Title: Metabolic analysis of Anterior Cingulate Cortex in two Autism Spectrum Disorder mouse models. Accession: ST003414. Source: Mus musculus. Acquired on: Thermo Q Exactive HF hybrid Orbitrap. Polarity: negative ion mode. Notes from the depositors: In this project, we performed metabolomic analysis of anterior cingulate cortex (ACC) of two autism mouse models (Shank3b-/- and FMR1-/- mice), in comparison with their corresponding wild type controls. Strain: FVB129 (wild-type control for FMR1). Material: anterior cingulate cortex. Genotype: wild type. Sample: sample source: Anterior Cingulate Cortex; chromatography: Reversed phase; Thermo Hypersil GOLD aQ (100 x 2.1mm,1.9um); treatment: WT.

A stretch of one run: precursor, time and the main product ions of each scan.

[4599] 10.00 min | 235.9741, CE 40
59.014,100;
191.985,8;
235.974,4;
208.951,3;
60.017,2

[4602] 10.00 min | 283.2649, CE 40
283.265,100;
70.815,1

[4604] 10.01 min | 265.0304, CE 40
133.010,100;
142.925,37;
265.031,23;
131.014,21;
73.077,16;
221.024,15;
80.972,15;
263.188,14;
165.917,13;
117.941,13

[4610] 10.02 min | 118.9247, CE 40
118.925,100;
101.924,6;
99.926,3;
70.002,1

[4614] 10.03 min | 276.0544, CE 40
131.014,100;
130.018,64;
276.054,61;
106.875,30;
115.978,29;
61.890,27;
148.078,27;
130.086,26

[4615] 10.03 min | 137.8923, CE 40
137.892,100;
108.022,18

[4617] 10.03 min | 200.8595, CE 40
99.926,100;
200.860,70;
59.014,6;
100.926,4

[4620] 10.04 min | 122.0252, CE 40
122.025,100;
94.030,92;
66.035,40;
95.962,9

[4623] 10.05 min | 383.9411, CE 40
59.014,100;
235.974,48;
302.301,23;
179.997,23;
298.696,21

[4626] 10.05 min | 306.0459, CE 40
174.023,100;
175.021,84;
288.036,83;
56.052,29;
71.925,25

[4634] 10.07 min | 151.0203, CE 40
131.014,100;
136.017,59;
132.013,30;
118.900,15;
108.022,13;
98.961,10;
96.035,10

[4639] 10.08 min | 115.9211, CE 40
115.921,100;
99.926,41;
100.926,1

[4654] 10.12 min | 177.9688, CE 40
59.014,100;
174.942,4;
90.924,3;
121.896,3;
88.101,3;
127.949,3;
73.075,3

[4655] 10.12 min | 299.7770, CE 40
199.852,100;
299.776,38;
174.833,17;
278.015,15;
92.007,13;
64.050,12

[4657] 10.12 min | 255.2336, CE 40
255.234,100;
63.808,1

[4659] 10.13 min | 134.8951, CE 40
134.895,100;
99.926,6

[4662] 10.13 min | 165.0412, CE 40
149.010,100;
165.041,20;
74.991,9;
145.030,7;
93.001,5;
150.011,5;
91.022,4;
73.075,3

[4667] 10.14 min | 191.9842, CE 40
59.014,100;
107.927,7;
65.381,3;
97.284,3

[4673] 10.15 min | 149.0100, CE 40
149.010,100;
74.991,18;
93.002,10;
62.570,9;
116.252,9;
79.227,8;
72.618,8

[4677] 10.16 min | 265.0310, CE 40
133.010,100;
142.926,37;
221.026,26;
265.032,21;
131.014,19;
222.797,12;
133.089,11;
146.969,11;
220.899,10;
186.900,10

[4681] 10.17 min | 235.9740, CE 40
59.014,100;
191.985,8;
235.974,4;
208.951,3

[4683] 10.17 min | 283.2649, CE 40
283.265,100;
283.339,1;
283.172,1;
283.185,1

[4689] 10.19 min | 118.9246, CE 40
118.925,100;
101.924,6;
99.926,3;
101.931,1

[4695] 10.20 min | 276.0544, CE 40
130.018,100;
131.015,75;
145.030,52;
276.054,47;
83.092,27

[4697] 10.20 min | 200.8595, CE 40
99.926,100;
200.860,66;
59.014,5;
100.926,4

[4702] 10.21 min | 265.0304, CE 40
133.009,100;
142.925,51;
265.032,32;
73.078,16;
59.968,15;
221.023,14

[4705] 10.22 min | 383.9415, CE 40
59.014,100;
235.975,53;
179.851,26;
73.083,26

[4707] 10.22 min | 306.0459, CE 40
288.036,100;
175.021,87;
174.025,82;
306.047,33;
130.018,30;
177.146,30;
131.014,29;
168.956,28;
302.279,27;
51.027,26

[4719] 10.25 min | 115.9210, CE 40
115.921,100;
99.926,39;
100.926,1

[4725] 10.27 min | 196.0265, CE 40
133.010,100;
132.013,97;
176.020,67;
52.896,60;
112.851,55

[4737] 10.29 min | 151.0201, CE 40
131.014,100;
136.017,45;
132.014,37;
118.900,22;
151.023,11

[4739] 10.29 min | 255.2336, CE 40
255.234,100;
255.296,1;
255.153,1

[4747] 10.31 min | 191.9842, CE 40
59.014,100;
107.927,7;
91.398,4;
117.376,3;
95.752,3;
126.853,3;
89.482,3;
99.841,3;
102.316,2;
50.775,2

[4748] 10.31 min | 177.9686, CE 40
59.014,100;
91.932,5;
90.924,5;
91.922,4;
129.917,4;
72.930,3

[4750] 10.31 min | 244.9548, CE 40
142.925,100;
244.955,42;
143.925,8;
226.855,4;
101.001,4;
173.942,3

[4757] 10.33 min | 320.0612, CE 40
302.294,100;
81.658,64;
70.649,63;
139.226,60;
82.407,58;
134.687,58

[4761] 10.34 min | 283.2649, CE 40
283.265,100;
70.815,1

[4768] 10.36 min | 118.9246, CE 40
118.925,100;
101.924,7;
99.926,2;
101.931,1;
113.037,1;
66.914,1;
57.901,1

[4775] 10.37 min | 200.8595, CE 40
99.926,100;
200.860,68;
59.014,5;
100.926,3

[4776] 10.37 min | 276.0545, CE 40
131.014,100;
130.018,78;
276.056,44;
145.031,32;
144.034,31;
87.871,26;
143.925,24;
206.989,24

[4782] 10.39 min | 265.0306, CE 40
133.009,100;
80.965,58;
142.925,34;
265.032,34;
221.023,22;
131.014,21;
220.903,18;
71.024,11

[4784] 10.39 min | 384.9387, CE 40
59.014,100;
172.978,37;
367.003,35;
302.296,34;
127.860,32;
230.836,32;
207.980,28

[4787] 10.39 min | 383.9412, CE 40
59.014,100;
235.975,66;
69.401,27;
296.432,25;
126.423,23;
72.054,23;
124.217,22;
79.755,20

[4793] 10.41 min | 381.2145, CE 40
59.014,100;
116.666,47;
180.586,47;
213.089,43;
193.676,41;
50.424,38;
121.471,37;
106.538,37;
55.995,36;
104.364,35

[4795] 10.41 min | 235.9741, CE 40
59.014,100;
191.984,8;
235.974,4;
208.951,3

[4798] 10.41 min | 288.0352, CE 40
288.036,100;
137.088,28;
190.955,26;
88.989,25

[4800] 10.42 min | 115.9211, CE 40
115.921,100;
99.926,41;
100.926,1

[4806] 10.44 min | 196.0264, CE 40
132.013,100;
133.009,87;
176.020,77;
177.894,56;
131.013,56

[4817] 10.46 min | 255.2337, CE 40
255.234,100;
255.169,1;
255.314,1

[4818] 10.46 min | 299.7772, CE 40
199.852,100;
299.777,45;
134.910,17;
106.964,16

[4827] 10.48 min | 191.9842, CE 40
59.014,100;
107.927,6;
163.063,3;
90.924,3;
187.147,3

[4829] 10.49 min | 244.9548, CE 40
142.925,100;
244.955,49;
143.926,10;
223.026,3

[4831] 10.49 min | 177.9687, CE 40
59.014,100;
151.952,4;
89.735,4;
139.471,4;
58.029,4

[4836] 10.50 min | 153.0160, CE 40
133.010,100;
153.016,19;
56.966,8;
81.052,8;
106.918,7

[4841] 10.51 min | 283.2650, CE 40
283.265,100;
265.255,1

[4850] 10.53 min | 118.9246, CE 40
118.925,100;
101.924,5;
99.926,2;
101.931,1;
71.956,1

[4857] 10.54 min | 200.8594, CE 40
99.926,100;
200.860,65;
59.014,4;
100.926,4

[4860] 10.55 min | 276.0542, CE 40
131.014,100;
130.018,91;
276.053,45;
145.030,40;
144.033,32;
73.078,20;
110.046,19

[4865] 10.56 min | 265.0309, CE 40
133.010,100;
265.030,28;
142.925,26;
221.025,19;
53.050,11

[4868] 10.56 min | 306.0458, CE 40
288.037,100;
175.022,86;
174.024,66;
306.043,24;
131.014,22;
302.291,18;
57.079,16
